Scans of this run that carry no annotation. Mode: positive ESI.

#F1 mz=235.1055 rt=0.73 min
above 50% of base peak: [235.1063 151.0386]
5-20%: [131.9740 113.9632 111.0532]
below 5%: [217.1227 217.0854]

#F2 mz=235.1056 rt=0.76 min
above 50% of base peak: [235.1062 151.0387]
5-20%: [131.9738 111.0532]
below 5%: [217.1582 217.1217 211.9315 113.9637]

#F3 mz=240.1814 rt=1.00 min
above 50% of base peak: [222.1116 216.9145 195.1215]
20-50%: [222.0758 211.8871]

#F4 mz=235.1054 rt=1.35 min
above 50% of base peak: [235.1058]
20-50%: [151.0384]
5-20%: [111.0531]
below 5%: [217.1579 217.1200]

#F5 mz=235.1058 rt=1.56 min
above 50% of base peak: [235.1061]
20-50%: [151.0386]
5-20%: [111.0532]
below 5%: [189.0910]

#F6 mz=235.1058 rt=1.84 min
above 50% of base peak: [235.1062]
20-50%: [151.0387]
5-20%: [111.0534]
below 5%: [217.0122 207.0316]

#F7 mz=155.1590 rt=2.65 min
above 50% of base peak: [155.1587 121.0977]
20-50%: [92.0601]
5-20%: [91.0538]
below 5%: [131.9738]

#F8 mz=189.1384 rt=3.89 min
above 50% of base peak: [189.1381]
below 5%: [171.1165 171.0436 161.0956 161.0598 147.0807 145.1001 143.0848]

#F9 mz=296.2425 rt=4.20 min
above 50% of base peak: [291.0535 273.0411 234.1537]
20-50%: [278.1741 278.1412 255.0314]
5-20%: [278.2098 264.1959 254.1153 247.8418 205.7969 191.1036 182.1803 150.1153 134.1087 124.0742 119.8854 116.0203 77.9478 76.1031 63.9036]

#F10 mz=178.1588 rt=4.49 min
above 50% of base peak: [178.1585]
20-50%: [178.0765]
5-20%: [178.1211 178.0638]

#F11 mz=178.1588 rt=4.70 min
above 50% of base peak: [178.1585]
20-50%: [178.0777]
5-20%: [178.1211 178.0646]
below 5%: [177.0647]

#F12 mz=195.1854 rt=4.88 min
above 50% of base peak: [195.1853]
below 5%: [177.1272 177.0904 159.1166 153.0910 149.0960 137.0958 135.1166 135.0801 121.1009 107.0855 89.0592 83.0489]

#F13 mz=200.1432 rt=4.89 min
above 50% of base peak: [200.1428]
20-50%: [155.1426]

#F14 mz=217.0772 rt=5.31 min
above 50% of base peak: [217.0771]
5-20%: [105.0331]
below 5%: [189.0906 157.0410 96.0804]

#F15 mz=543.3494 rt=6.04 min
above 50% of base peak: [543.3489 511.3224]
20-50%: [479.2959]
5-20%: [462.2701]
below 5%: [499.3591]

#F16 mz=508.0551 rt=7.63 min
above 50% of base peak: [508.0555 490.0453]
5-20%: [491.0485]

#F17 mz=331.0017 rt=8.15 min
above 50% of base peak: [98.9839]
5-20%: [176.9887 174.9920 116.9945]
below 5%: [313.2161 313.1793 100.9880]

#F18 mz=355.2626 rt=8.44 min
above 50% of base peak: [355.2662 309.2568]
5-20%: [337.2514 337.2163 337.1779 323.1818 259.1674 185.0264 149.1325 147.1164 145.1007 123.1160 109.1011 95.0853 85.0646 83.0852 81.0695]
below 5%: [309.2236 309.1856 245.1522 241.1929 213.1625 201.1622 161.1316 155.1048 141.0900 137.0956 135.1161 133.0997 131.0850 119.0850 109.0638 107.0848 105.0692 97.1006 97.0645]

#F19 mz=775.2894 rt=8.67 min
above 50% of base peak: [551.2100]
20-50%: [775.2791 569.2224 345.1428 247.0690]
5-20%: [519.1796 254.7925 203.0774]
below 5%: [670.4431 521.4163 475.0925 363.3675 339.3930 315.0191 298.9993 258.7599 244.9050 238.8891 229.1228 208.0189 188.2223 66.0562 60.9967 59.0537]

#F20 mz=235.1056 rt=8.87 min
above 50% of base peak: [235.1060 151.0389]
20-50%: [111.0534]
below 5%: [152.0422]

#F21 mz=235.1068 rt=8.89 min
above 50% of base peak: [235.1057]
20-50%: [151.0388]
5-20%: [111.0533]

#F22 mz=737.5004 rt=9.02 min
above 50% of base peak: [737.5002]

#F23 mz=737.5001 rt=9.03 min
above 50% of base peak: [737.4999]

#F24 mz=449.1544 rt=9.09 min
above 50% of base peak: [444.1495 426.1383 421.1334]
20-50%: [403.1221]
5-20%: [449.1519 408.1249 383.0962 365.0856]
below 5%: [431.2674 401.1050 385.1127 381.0797 369.0823 326.9601 257.0616 243.0464 149.0960 147.1164 109.1009]

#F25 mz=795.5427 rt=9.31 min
above 50% of base peak: [795.5419]
below 5%: [795.7241 795.6695]

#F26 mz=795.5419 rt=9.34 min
above 50% of base peak: [795.5424]

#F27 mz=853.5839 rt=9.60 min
above 50% of base peak: [853.5842]
below 5%: [369.2881]

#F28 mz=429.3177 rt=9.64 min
above 50% of base peak: [429.3178]
20-50%: [311.2937]

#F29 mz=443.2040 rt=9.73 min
above 50% of base peak: [443.2039]
below 5%: [363.2474 323.2558 275.1093 142.9382]

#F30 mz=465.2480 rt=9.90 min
above 50% of base peak: [465.2435]
5-20%: [460.1652 385.2820]
below 5%: [437.1493 260.1063]

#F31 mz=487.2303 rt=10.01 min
above 50% of base peak: [487.2299]
below 5%: [407.2772 367.2807 142.9378]

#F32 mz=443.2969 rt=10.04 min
above 50% of base peak: [385.2916 331.1148]
20-50%: [183.0992]

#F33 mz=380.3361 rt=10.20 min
above 50% of base peak: [362.3058 338.2494 135.1176 116.0706]
20-50%: [378.0919 272.7021 219.1371 165.1265 137.0967 136.0037 126.0653 123.1172 123.0815 121.1009 116.0004 99.9394 86.8823 65.9524 62.9809]

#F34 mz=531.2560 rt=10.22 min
above 50% of base peak: [531.2563]
below 5%: [451.2995 412.3109 411.3070]

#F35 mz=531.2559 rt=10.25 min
above 50% of base peak: [531.2565]
below 5%: [451.3002 412.3103 411.3072]

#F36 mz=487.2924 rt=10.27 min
above 50% of base peak: [487.3596]
5-20%: [487.2302]
below 5%: [486.3528]

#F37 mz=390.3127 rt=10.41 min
above 50% of base peak: [347.0631 319.3002]
20-50%: [108.9179 70.9414 61.9624 57.9989]

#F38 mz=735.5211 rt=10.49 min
above 50% of base peak: [735.5208]

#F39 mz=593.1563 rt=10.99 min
above 50% of base peak: [341.2637 95.0859]
20-50%: [574.0953 413.9732 328.2871 318.9393 301.8161 296.0393 293.3018 181.2325 152.0816 127.1227 121.9756 119.0853 109.1009 92.0356 83.8852 58.9959]

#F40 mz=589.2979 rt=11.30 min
above 50% of base peak: [589.2975]
5-20%: [469.3479]
below 5%: [509.3416 507.3602 470.3534]

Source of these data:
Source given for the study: environmental samples
MS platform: LTQ Orbitrap Elite
Material: sea spray aerosol on filter
Project: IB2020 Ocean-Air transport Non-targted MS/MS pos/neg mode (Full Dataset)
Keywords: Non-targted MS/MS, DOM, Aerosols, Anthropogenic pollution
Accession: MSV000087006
